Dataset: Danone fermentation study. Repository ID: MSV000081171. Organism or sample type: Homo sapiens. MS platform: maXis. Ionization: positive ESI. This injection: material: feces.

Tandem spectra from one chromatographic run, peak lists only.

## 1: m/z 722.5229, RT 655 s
Mz 87.045 Int 36
Mz 99.081 Int 95
Mz 117.091 Int 100
Mz 175.132 Int 46
Mz 186.126 Int 41
Mz 233.177 Int 71
Mz 247.828 Int 75
Mz 267.177 Int 66
Mz 305.874 Int 85
Mz 371.238 Int 59
Mz 380.246 Int 34
Mz 389.256 Int 57
Mz 409.265 Int 39
Mz 438.284 Int 89
Mz 447.295 Int 42
Mz 448.304 Int 36
Mz 467.309 Int 62
Mz 467.815 Int 39
Mz 496.326 Int 56
Mz 505.336 Int 56
Mz 563.378 Int 42
Mz 583.894 Int 39
Mz 621.422 Int 56
Mz 679.454 Int 56
Mz 680.465 Int 36
Mz 685.432 Int 77
Mz 719.497 Int 42

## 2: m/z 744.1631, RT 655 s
Mz 87.044 Int 15
Mz 101.094 Int 6
Mz 158.964 Int 9
Mz 175.131 Int 9
Mz 187.062 Int 5
Mz 200.128 Int 7
Mz 203.128 Int 9
Mz 287.193 Int 10
Mz 365.138 Int 4
Mz 371.242 Int 4
Mz 457.282 Int 6
Mz 467.288 Int 5
Mz 725.152 Int 6
Mz 725.503 Int 32
Mz 725.830 Int 15
Mz 726.169 Int 13
Mz 726.493 Int 11
Mz 737.325 Int 5
Mz 740.866 Int 10
Mz 741.521 Int 14
Mz 741.884 Int 7
Mz 742.506 Int 29
Mz 744.163 Int 100

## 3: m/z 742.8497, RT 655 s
Mz 87.046 Int 60
Mz 99.080 Int 24
Mz 158.962 Int 20
Mz 166.132 Int 16
Mz 203.124 Int 20
Mz 226.949 Int 19
Mz 228.135 Int 18
Mz 229.137 Int 20
Mz 233.176 Int 18
Mz 337.105 Int 17
Mz 341.188 Int 22
Mz 356.245 Int 23
Mz 418.250 Int 16
Mz 503.332 Int 17
Mz 725.510 Int 66
Mz 725.833 Int 21
Mz 739.585 Int 28
Mz 740.072 Int 16
Mz 740.516 Int 18
Mz 740.605 Int 73
Mz 740.851 Int 31
Mz 741.198 Int 26
Mz 742.849 Int 100

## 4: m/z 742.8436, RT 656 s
Mz 87.045 Int 41
Mz 99.051 Int 17
Mz 203.131 Int 36
Mz 261.162 Int 25
Mz 309.284 Int 22
Mz 417.241 Int 22
Mz 672.870 Int 18
Mz 701.472 Int 22
Mz 719.170 Int 21
Mz 725.490 Int 41
Mz 725.826 Int 32
Mz 726.151 Int 18
Mz 726.517 Int 20
Mz 739.006 Int 22
Mz 739.535 Int 43
Mz 739.602 Int 33
Mz 740.469 Int 23
Mz 740.610 Int 26
Mz 741.205 Int 34
Mz 742.847 Int 100

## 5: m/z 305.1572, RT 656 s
Mz 91.053 Int 6
Mz 110.028 Int 3
Mz 166.055 Int 4
Mz 170.952 Int 4
Mz 176.045 Int 3
Mz 212.242 Int 6
Mz 238.960 Int 4
Mz 263.837 Int 3
Mz 303.100 Int 4
Mz 303.126 Int 4
Mz 303.176 Int 3
Mz 305.157 Int 100

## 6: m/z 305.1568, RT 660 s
Mz 80.948 Int 2
Mz 91.053 Int 2
Mz 113.062 Int 2
Mz 120.961 Int 3
Mz 138.897 Int 4
Mz 159.080 Int 2
Mz 162.090 Int 3
Mz 212.239 Int 12
Mz 233.232 Int 3
Mz 260.881 Int 3
Mz 295.080 Int 2
Mz 303.156 Int 9
Mz 305.157 Int 100

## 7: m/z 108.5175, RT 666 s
Mz 77.999 Int 6
Mz 85.007 Int 5
Mz 86.006 Int 13
Mz 86.030 Int 5
Mz 87.004 Int 63
Mz 88.003 Int 4
Mz 90.903 Int 5
Mz 95.010 Int 13
Mz 96.009 Int 100
Mz 98.015 Int 12
Mz 99.948 Int 3
Mz 100.940 Int 4
Mz 104.015 Int 4
Mz 104.034 Int 5
Mz 105.013 Int 5
Mz 106.062 Int 5
Mz 107.016 Int 6

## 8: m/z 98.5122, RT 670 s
Mz 78.000 Int 3
Mz 80.971 Int 4
Mz 87.004 Int 100
Mz 88.005 Int 4
Mz 90.863 Int 4
Mz 90.948 Int 2
Mz 96.008 Int 43
Mz 97.009 Int 17

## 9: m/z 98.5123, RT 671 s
Mz 74.953 Int 2
Mz 77.999 Int 9
Mz 80.975 Int 7
Mz 82.998 Int 3
Mz 86.872 Int 3
Mz 86.929 Int 4
Mz 86.977 Int 5
Mz 87.004 Int 100
Mz 88.004 Int 8
Mz 88.951 Int 3
Mz 89.002 Int 4
Mz 89.093 Int 2
Mz 90.946 Int 7
Mz 95.012 Int 7
Mz 96.009 Int 74
Mz 97.009 Int 22

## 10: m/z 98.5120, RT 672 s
Mz 77.999 Int 8
Mz 81.071 Int 2
Mz 82.996 Int 4
Mz 87.005 Int 100
Mz 87.096 Int 4
Mz 88.007 Int 4
Mz 88.023 Int 4
Mz 88.947 Int 3
Mz 90.946 Int 8
Mz 93.953 Int 3
Mz 95.012 Int 6
Mz 95.984 Int 6
Mz 96.009 Int 96
Mz 96.045 Int 2
Mz 97.008 Int 17

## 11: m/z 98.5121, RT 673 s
Mz 74.957 Int 3
Mz 77.998 Int 9
Mz 79.940 Int 2
Mz 80.969 Int 6
Mz 87.004 Int 88
Mz 88.004 Int 7
Mz 88.949 Int 2
Mz 90.948 Int 12
Mz 95.011 Int 5
Mz 96.010 Int 100
Mz 97.010 Int 31

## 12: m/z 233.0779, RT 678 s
Mz 77.037 Int 7
Mz 105.032 Int 17
Mz 127.000 Int 5
Mz 128.942 Int 6
Mz 149.000 Int 5
Mz 152.899 Int 6
Mz 161.000 Int 6
Mz 164.983 Int 7
Mz 166.000 Int 4
Mz 174.072 Int 7
Mz 183.916 Int 8
Mz 185.932 Int 6
Mz 186.909 Int 5
Mz 186.922 Int 7
Mz 188.924 Int 40
Mz 190.960 Int 7
Mz 191.929 Int 10
Mz 193.930 Int 8
Mz 203.910 Int 6
Mz 204.985 Int 4
Mz 209.942 Int 4
Mz 210.933 Int 32
Mz 211.938 Int 67
Mz 212.945 Int 6
Mz 215.021 Int 15
Mz 228.963 Int 10
Mz 229.934 Int 7
Mz 233.080 Int 100

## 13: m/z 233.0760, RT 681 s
Mz 95.046 Int 7
Mz 105.030 Int 14
Mz 123.005 Int 8
Mz 128.030 Int 7
Mz 131.976 Int 7
Mz 142.910 Int 7
Mz 159.967 Int 10
Mz 179.005 Int 10
Mz 181.043 Int 11
Mz 187.929 Int 8
Mz 188.923 Int 27
Mz 191.933 Int 11
Mz 193.895 Int 7
Mz 193.935 Int 46
Mz 200.067 Int 9
Mz 201.208 Int 10
Mz 206.916 Int 7
Mz 209.056 Int 7
Mz 209.932 Int 14
Mz 209.954 Int 9
Mz 210.938 Int 21
Mz 211.941 Int 56
Mz 215.019 Int 7
Mz 218.070 Int 8
Mz 220.926 Int 14
Mz 222.946 Int 9
Mz 229.950 Int 8
Mz 233.079 Int 100

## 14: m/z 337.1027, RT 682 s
Mz 86.066 Int 1
Mz 98.983 Int 3
Mz 105.034 Int 1
Mz 188.925 Int 1
Mz 237.953 Int 1
Mz 239.127 Int 1
Mz 246.931 Int 1
Mz 250.879 Int 5
Mz 250.913 Int 1
Mz 253.016 Int 1
Mz 268.903 Int 1
Mz 274.887 Int 1
Mz 276.919 Int 1
Mz 282.913 Int 1
Mz 298.899 Int 1
Mz 309.386 Int 1
Mz 311.062 Int 1
Mz 311.891 Int 1
Mz 312.835 Int 3
Mz 313.075 Int 1
Mz 314.848 Int 3
Mz 315.343 Int 1
Mz 324.846 Int 1
Mz 326.844 Int 1
Mz 330.849 Int 11
Mz 332.853 Int 2
Mz 332.885 Int 1
Mz 337.105 Int 100

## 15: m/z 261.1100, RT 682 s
Mz 123.083 Int 9
Mz 127.113 Int 5
Mz 138.933 Int 11
Mz 153.062 Int 12
Mz 153.089 Int 6
Mz 156.983 Int 10
Mz 159.971 Int 13
Mz 173.120 Int 10
Mz 187.114 Int 9
Mz 195.964 Int 11
Mz 196.957 Int 11
Mz 218.827 Int 6
Mz 224.904 Int 11
Mz 224.930 Int 7
Mz 228.902 Int 10
Mz 236.003 Int 5
Mz 238.883 Int 10
Mz 250.876 Int 6
Mz 256.938 Int 8
Mz 257.912 Int 9
Mz 261.111 Int 100

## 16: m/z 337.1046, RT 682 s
Mz 98.984 Int 5
Mz 181.970 Int 1
Mz 209.027 Int 1
Mz 210.923 Int 1
Mz 233.846 Int 1
Mz 236.966 Int 1
Mz 250.883 Int 2
Mz 258.260 Int 1
Mz 268.894 Int 5
Mz 275.831 Int 1
Mz 275.873 Int 2
Mz 275.911 Int 1
Mz 278.866 Int 1
Mz 284.748 Int 1
Mz 285.894 Int 1
Mz 294.988 Int 1
Mz 298.872 Int 1
Mz 301.890 Int 2
Mz 308.877 Int 1
Mz 310.874 Int 1
Mz 312.838 Int 3
Mz 314.877 Int 4
Mz 328.975 Int 1
Mz 329.858 Int 1
Mz 330.357 Int 1
Mz 330.848 Int 13
Mz 332.840 Int 1
Mz 337.104 Int 100

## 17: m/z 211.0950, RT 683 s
Mz 85.104 Int 6
Mz 105.034 Int 43
Mz 143.992 Int 5
Mz 146.997 Int 5
Mz 149.059 Int 100
Mz 150.063 Int 14
Mz 161.000 Int 6
Mz 163.001 Int 7
Mz 164.117 Int 5
Mz 166.998 Int 4
Mz 168.923 Int 8
Mz 169.918 Int 6
Mz 170.915 Int 4
Mz 188.924 Int 21
Mz 193.877 Int 5
Mz 193.931 Int 14
Mz 195.123 Int 5
Mz 197.008 Int 9
Mz 201.980 Int 5
Mz 202.927 Int 4
Mz 205.929 Int 8
Mz 206.933 Int 5
Mz 211.096 Int 7

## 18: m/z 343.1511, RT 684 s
Mz 95.050 Int 4
Mz 101.071 Int 3
Mz 105.035 Int 27
Mz 127.111 Int 2
Mz 139.059 Int 3
Mz 149.060 Int 3
Mz 163.048 Int 3
Mz 163.076 Int 100
Mz 164.080 Int 19
Mz 171.082 Int 3
Mz 188.914 Int 2
Mz 195.134 Int 2
Mz 218.861 Int 2
Mz 226.870 Int 2
Mz 244.955 Int 3
Mz 246.862 Int 3
Mz 256.941 Int 2
Mz 267.875 Int 3
Mz 268.884 Int 2
Mz 286.867 Int 2
Mz 287.863 Int 2
Mz 294.864 Int 3
Mz 306.926 Int 2
Mz 309.215 Int 3
Mz 318.888 Int 3
Mz 326.850 Int 2
Mz 327.859 Int 3

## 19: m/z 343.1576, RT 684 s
Mz 86.030 Int 3
Mz 105.033 Int 45
Mz 121.970 Int 3
Mz 147.093 Int 3
Mz 150.984 Int 3
Mz 163.044 Int 4
Mz 163.074 Int 100
Mz 164.077 Int 15
Mz 165.081 Int 8
Mz 169.082 Int 3
Mz 192.991 Int 3
Mz 244.894 Int 3
Mz 251.819 Int 3
Mz 257.839 Int 3
Mz 262.869 Int 4
Mz 268.885 Int 3
Mz 278.860 Int 3
Mz 286.863 Int 3
Mz 287.022 Int 4
Mz 288.870 Int 3
Mz 296.874 Int 3
Mz 299.887 Int 3
Mz 309.809 Int 3
Mz 318.857 Int 3
Mz 325.077 Int 3
Mz 336.841 Int 3
Mz 336.882 Int 4
Mz 337.893 Int 3

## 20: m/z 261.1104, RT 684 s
Mz 115.877 Int 56
Mz 150.977 Int 60
Mz 152.902 Int 35
Mz 154.941 Int 30
Mz 168.968 Int 41
Mz 170.938 Int 40
Mz 206.899 Int 30
Mz 207.133 Int 100
Mz 220.925 Int 67
Mz 224.001 Int 44
Mz 231.894 Int 30
Mz 240.904 Int 41
Mz 243.034 Int 49
Mz 250.008 Int 40
Mz 252.920 Int 30
Mz 253.932 Int 41
Mz 259.148 Int 30

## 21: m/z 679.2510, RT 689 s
Mz 294.818 Int 7
Mz 337.107 Int 25
Mz 338.105 Int 6
Mz 364.969 Int 7
Mz 365.138 Int 100
Mz 366.089 Int 5
Mz 366.130 Int 12
Mz 367.146 Int 6
Mz 392.804 Int 8
Mz 400.793 Int 7
Mz 402.784 Int 6
Mz 404.040 Int 6
Mz 408.792 Int 5
Mz 448.867 Int 9
Mz 469.258 Int 9
Mz 518.066 Int 7
Mz 534.725 Int 5
Mz 557.202 Int 6
Mz 559.841 Int 6
Mz 573.308 Int 6
Mz 578.668 Int 5
Mz 580.106 Int 5
Mz 582.531 Int 14
Mz 582.788 Int 9
Mz 593.247 Int 6
Mz 615.004 Int 5
Mz 620.571 Int 6
Mz 655.502 Int 7

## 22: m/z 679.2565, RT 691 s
Mz 105.035 Int 12
Mz 324.841 Int 6
Mz 337.105 Int 77
Mz 338.023 Int 8
Mz 338.097 Int 31
Mz 339.117 Int 6
Mz 356.803 Int 6
Mz 365.138 Int 100
Mz 367.157 Int 10
Mz 414.861 Int 8
Mz 420.784 Int 5
Mz 441.725 Int 5
Mz 458.773 Int 9
Mz 466.962 Int 6
Mz 469.495 Int 7
Mz 470.169 Int 5
Mz 471.692 Int 7
Mz 498.910 Int 10
Mz 507.312 Int 5
Mz 510.498 Int 5
Mz 525.721 Int 10
Mz 564.924 Int 6
Mz 577.927 Int 5
Mz 592.886 Int 6
Mz 594.743 Int 7
Mz 601.342 Int 7
Mz 605.901 Int 5
Mz 627.460 Int 6

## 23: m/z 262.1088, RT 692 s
Mz 105.033 Int 100
Mz 117.067 Int 45
Mz 147.118 Int 27
Mz 161.893 Int 28
Mz 215.996 Int 34
Mz 217.919 Int 38
Mz 222.013 Int 32
Mz 238.920 Int 32
Mz 247.161 Int 24
Mz 250.892 Int 31
Mz 258.890 Int 25
Mz 262.110 Int 39

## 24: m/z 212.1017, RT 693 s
Mz 84.960 Int 6
Mz 95.048 Int 3
Mz 105.033 Int 41
Mz 107.082 Int 4
Mz 111.040 Int 3
Mz 149.060 Int 100
Mz 150.062 Int 8
Mz 151.110 Int 3
Mz 155.974 Int 3
Mz 168.971 Int 3
Mz 169.994 Int 3
Mz 170.918 Int 3
Mz 172.941 Int 5
Mz 182.053 Int 5
Mz 188.925 Int 6
Mz 189.974 Int 3
Mz 193.924 Int 3

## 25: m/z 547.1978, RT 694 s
Mz 149.057 Int 8
Mz 227.925 Int 8
Mz 233.077 Int 8
Mz 234.908 Int 6
Mz 234.971 Int 10
Mz 285.895 Int 6
Mz 320.890 Int 9
Mz 324.845 Int 8
Mz 326.945 Int 7
Mz 337.103 Int 100
Mz 338.103 Int 16
Mz 356.148 Int 6
Mz 366.740 Int 7
Mz 373.764 Int 7
Mz 377.264 Int 8
Mz 385.815 Int 8
Mz 423.849 Int 11
Mz 443.249 Int 6
Mz 447.888 Int 8
Mz 470.057 Int 8
Mz 471.770 Int 11
Mz 488.252 Int 14
Mz 491.203 Int 6
Mz 500.419 Int 9
Mz 511.329 Int 9
Mz 515.766 Int 6
Mz 525.993 Int 9
Mz 526.973 Int 9

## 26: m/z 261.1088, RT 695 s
Mz 118.920 Int 8
Mz 136.934 Int 7
Mz 143.085 Int 3
Mz 158.937 Int 5
Mz 187.997 Int 3
Mz 209.031 Int 4
Mz 210.064 Int 5
Mz 211.948 Int 3
Mz 213.978 Int 3
Mz 223.052 Int 5
Mz 234.913 Int 3
Mz 237.952 Int 5
Mz 245.171 Int 3
Mz 251.914 Int 4
Mz 255.960 Int 3
Mz 258.918 Int 4
Mz 261.111 Int 100

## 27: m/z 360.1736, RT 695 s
Mz 105.033 Int 20
Mz 114.093 Int 4
Mz 163.030 Int 2
Mz 163.076 Int 100
Mz 164.077 Int 19
Mz 192.944 Int 5
Mz 254.009 Int 3
Mz 272.915 Int 2
Mz 296.853 Int 3
Mz 305.932 Int 3
Mz 314.874 Int 9
Mz 315.359 Int 3
Mz 317.985 Int 3
Mz 325.333 Int 3
Mz 325.682 Int 2
Mz 333.883 Int 3
Mz 335.835 Int 3
Mz 341.244 Int 3
Mz 355.898 Int 4

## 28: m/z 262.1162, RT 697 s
Mz 123.120 Int 42
Mz 125.049 Int 38
Mz 132.973 Int 50
Mz 143.100 Int 58
Mz 172.952 Int 38
Mz 187.915 Int 32
Mz 193.014 Int 46
Mz 213.953 Int 40
Mz 215.992 Int 40
Mz 223.889 Int 50
Mz 227.163 Int 100
Mz 228.960 Int 46
Mz 236.839 Int 48
Mz 238.927 Int 32
Mz 245.848 Int 44
Mz 254.851 Int 44

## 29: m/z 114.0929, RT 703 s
Mz 90.947 Int 100
Mz 98.983 Int 9
Mz 100.944 Int 9
Mz 108.956 Int 27
Mz 109.960 Int 6
Mz 114.089 Int 66

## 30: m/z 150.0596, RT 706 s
Mz 77.039 Int 11
Mz 95.047 Int 10
Mz 99.006 Int 7
Mz 105.033 Int 100
Mz 105.072 Int 5
Mz 106.037 Int 16
Mz 107.050 Int 7
Mz 121.069 Int 4
Mz 122.017 Int 12
Mz 132.004 Int 8
Mz 150.063 Int 86

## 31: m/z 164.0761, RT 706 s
Mz 105.034 Int 100
Mz 119.089 Int 21
Mz 124.082 Int 16
Mz 125.958 Int 18
Mz 139.983 Int 34
Mz 145.019 Int 11
Mz 164.078 Int 16

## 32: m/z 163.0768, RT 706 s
Mz 77.047 Int 11
Mz 98.949 Int 9
Mz 105.034 Int 58
Mz 117.978 Int 4
Mz 143.960 Int 5
Mz 148.056 Int 5
Mz 163.076 Int 100

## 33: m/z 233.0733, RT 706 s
Mz 105.010 Int 22
Mz 105.033 Int 100
Mz 106.035 Int 43
Mz 116.992 Int 23
Mz 118.919 Int 14
Mz 133.019 Int 21
Mz 141.956 Int 21
Mz 162.959 Int 16
Mz 174.003 Int 21
Mz 186.929 Int 16
Mz 188.093 Int 25
Mz 188.929 Int 57
Mz 193.929 Int 14
Mz 198.023 Int 21
Mz 199.927 Int 22
Mz 206.937 Int 23
Mz 209.066 Int 42
Mz 211.939 Int 16
Mz 215.018 Int 34
Mz 218.067 Int 22
Mz 219.038 Int 18

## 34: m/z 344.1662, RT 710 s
Mz 105.034 Int 29
Mz 119.081 Int 2
Mz 132.973 Int 5
Mz 162.942 Int 2
Mz 163.075 Int 100
Mz 164.079 Int 13
Mz 244.949 Int 2
Mz 309.839 Int 2
Mz 311.217 Int 3
Mz 321.012 Int 3

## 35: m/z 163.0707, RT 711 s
Mz 105.034 Int 17
Mz 123.046 Int 6
Mz 136.965 Int 6
Mz 139.980 Int 5
Mz 141.972 Int 9
Mz 163.073 Int 100

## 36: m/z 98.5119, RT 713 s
Mz 77.998 Int 57
Mz 87.002 Int 49
Mz 88.009 Int 100
Mz 88.024 Int 57
Mz 96.006 Int 38
Mz 97.007 Int 55

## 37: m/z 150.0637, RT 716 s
Mz 90.946 Int 6
Mz 95.057 Int 11
Mz 105.034 Int 100
Mz 106.039 Int 9
Mz 118.028 Int 12
Mz 132.001 Int 8
Mz 143.096 Int 10
Mz 143.996 Int 9
Mz 150.062 Int 83

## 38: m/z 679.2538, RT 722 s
Mz 120.911 Int 5
Mz 149.063 Int 5
Mz 164.077 Int 4
Mz 243.104 Int 4
Mz 265.021 Int 4
Mz 284.866 Int 3
Mz 312.841 Int 6
Mz 337.002 Int 7
Mz 337.052 Int 5
Mz 337.105 Int 76
Mz 338.106 Int 6
Mz 339.038 Int 4
Mz 357.768 Int 6
Mz 365.073 Int 4
Mz 365.136 Int 100
Mz 366.138 Int 19
Mz 367.144 Int 4
Mz 391.108 Int 7
Mz 400.870 Int 5
Mz 402.814 Int 7
Mz 418.810 Int 4
Mz 475.081 Int 4
Mz 503.850 Int 5
Mz 508.688 Int 4
Mz 508.794 Int 4
Mz 515.902 Int 5
Mz 533.661 Int 4
Mz 571.936 Int 5

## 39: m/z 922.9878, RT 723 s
Mz 175.984 Int 6
Mz 227.926 Int 6
Mz 229.919 Int 9
Mz 230.927 Int 8
Mz 245.935 Int 10
Mz 247.931 Int 18
Mz 248.920 Int 12
Mz 250.911 Int 16
Mz 256.969 Int 6
Mz 319.932 Int 12
Mz 321.930 Int 21
Mz 341.938 Int 8
Mz 411.938 Int 7
Mz 433.945 Int 14
Mz 453.950 Int 23
Mz 543.963 Int 8
Mz 545.956 Int 11
Mz 565.964 Int 35
Mz 566.955 Int 7
Mz 675.984 Int 14
Mz 677.981 Int 45
Mz 678.985 Int 13
Mz 679.988 Int 7
Mz 769.991 Int 7
Mz 789.915 Int 9
Mz 789.989 Int 100
Mz 790.999 Int 20
Mz 808.006 Int 8

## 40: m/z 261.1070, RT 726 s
Mz 96.970 Int 49
Mz 105.035 Int 66
Mz 144.105 Int 74
Mz 172.954 Int 66
Mz 177.001 Int 51
Mz 180.917 Int 77
Mz 195.008 Int 51
Mz 221.036 Int 60
Mz 221.882 Int 63
Mz 225.022 Int 100
Mz 244.882 Int 57
Mz 250.934 Int 51

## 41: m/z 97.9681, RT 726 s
Mz 87.004 Int 100
Mz 90.945 Int 33
Mz 95.011 Int 32
Mz 96.008 Int 85
Mz 97.968 Int 25

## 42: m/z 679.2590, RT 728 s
Mz 163.072 Int 2
Mz 258.944 Int 3
Mz 333.114 Int 4
Mz 337.065 Int 7
Mz 337.106 Int 31
Mz 337.930 Int 2
Mz 338.109 Int 13
Mz 338.225 Int 3
Mz 340.030 Int 3
Mz 365.136 Int 100
Mz 366.142 Int 18
Mz 366.270 Int 3
Mz 367.150 Int 3
Mz 381.159 Int 3
Mz 422.814 Int 3
Mz 448.777 Int 3
Mz 454.786 Int 3
Mz 462.238 Int 3
Mz 478.811 Int 5
Mz 481.755 Int 4
Mz 516.958 Int 3
Mz 519.680 Int 2
Mz 578.100 Int 2
Mz 582.083 Int 4
Mz 591.182 Int 3
Mz 596.835 Int 4
Mz 612.767 Int 3
Mz 633.396 Int 3

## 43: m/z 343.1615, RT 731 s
Mz 105.032 Int 21
Mz 163.048 Int 4
Mz 163.076 Int 100
Mz 164.079 Int 11
Mz 170.916 Int 2
Mz 249.081 Int 2
Mz 283.024 Int 3
Mz 299.099 Int 3

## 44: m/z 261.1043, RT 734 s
Mz 132.959 Int 90
Mz 133.031 Int 94
Mz 139.074 Int 100
Mz 156.941 Int 94
Mz 166.996 Int 84
Mz 175.107 Int 87
Mz 190.960 Int 58
Mz 203.216 Int 100
Mz 213.083 Int 74
Mz 219.035 Int 77
Mz 226.149 Int 52
Mz 236.001 Int 77
Mz 237.940 Int 74
Mz 238.933 Int 74

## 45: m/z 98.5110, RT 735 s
Mz 74.946 Int 12
Mz 84.942 Int 9
Mz 87.005 Int 62
Mz 92.948 Int 6
Mz 95.013 Int 11
Mz 96.009 Int 100

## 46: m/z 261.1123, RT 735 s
Mz 87.046 Int 6
Mz 105.031 Int 6
Mz 143.113 Int 6
Mz 155.019 Int 10
Mz 180.910 Int 6
Mz 199.983 Int 10
Mz 206.917 Int 6
Mz 217.155 Int 11
Mz 233.895 Int 10
Mz 238.928 Int 6
Mz 250.888 Int 7
Mz 257.011 Int 11
Mz 261.109 Int 100

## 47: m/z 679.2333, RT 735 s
Mz 149.067 Int 3
Mz 164.079 Int 2
Mz 337.107 Int 53
Mz 338.099 Int 4
Mz 339.082 Int 2
Mz 365.135 Int 100
Mz 366.101 Int 3
Mz 366.137 Int 16
Mz 412.868 Int 2
Mz 574.608 Int 3
Mz 577.736 Int 2
Mz 586.768 Int 2
Mz 599.005 Int 3
Mz 599.562 Int 3
Mz 604.152 Int 3
Mz 618.298 Int 2
Mz 623.925 Int 3
Mz 644.998 Int 2

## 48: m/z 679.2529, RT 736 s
Mz 143.071 Int 3
Mz 149.060 Int 4
Mz 204.970 Int 3
Mz 238.896 Int 3
Mz 307.794 Int 3
Mz 337.104 Int 53
Mz 338.049 Int 4
Mz 338.106 Int 19
Mz 365.135 Int 100
Mz 366.136 Int 22
Mz 367.141 Int 3
Mz 376.221 Int 5
Mz 434.510 Int 4
Mz 482.860 Int 3
Mz 504.245 Int 3
Mz 519.907 Int 4
Mz 521.815 Int 7
Mz 526.182 Int 6
Mz 534.899 Int 6
Mz 539.956 Int 4
Mz 546.992 Int 3
Mz 580.853 Int 3
Mz 582.188 Int 6
Mz 587.842 Int 3
Mz 621.962 Int 3
Mz 628.644 Int 4
Mz 631.053 Int 5
Mz 670.853 Int 3

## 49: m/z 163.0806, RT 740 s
Mz 105.033 Int 100
Mz 106.036 Int 12
Mz 131.052 Int 5
Mz 139.982 Int 11

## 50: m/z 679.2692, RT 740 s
Mz 105.030 Int 5
Mz 218.082 Int 3
Mz 243.101 Int 3
Mz 244.102 Int 2
Mz 269.111 Int 3
Mz 283.025 Int 2
Mz 337.069 Int 5
Mz 337.105 Int 58
Mz 338.110 Int 10
Mz 347.062 Int 2
Mz 356.794 Int 2
Mz 365.048 Int 3
Mz 365.087 Int 3
Mz 365.135 Int 100
Mz 366.042 Int 3
Mz 366.137 Int 24
Mz 367.131 Int 2
Mz 368.165 Int 3
Mz 381.892 Int 2
Mz 390.301 Int 2
Mz 402.848 Int 3
Mz 445.709 Int 2
Mz 451.045 Int 2
Mz 482.941 Int 2
Mz 496.852 Int 4
Mz 537.712 Int 2
Mz 538.818 Int 3
Mz 595.222 Int 4

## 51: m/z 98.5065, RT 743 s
Mz 79.052 Int 10
Mz 87.004 Int 100
Mz 95.942 Int 8
Mz 96.006 Int 59
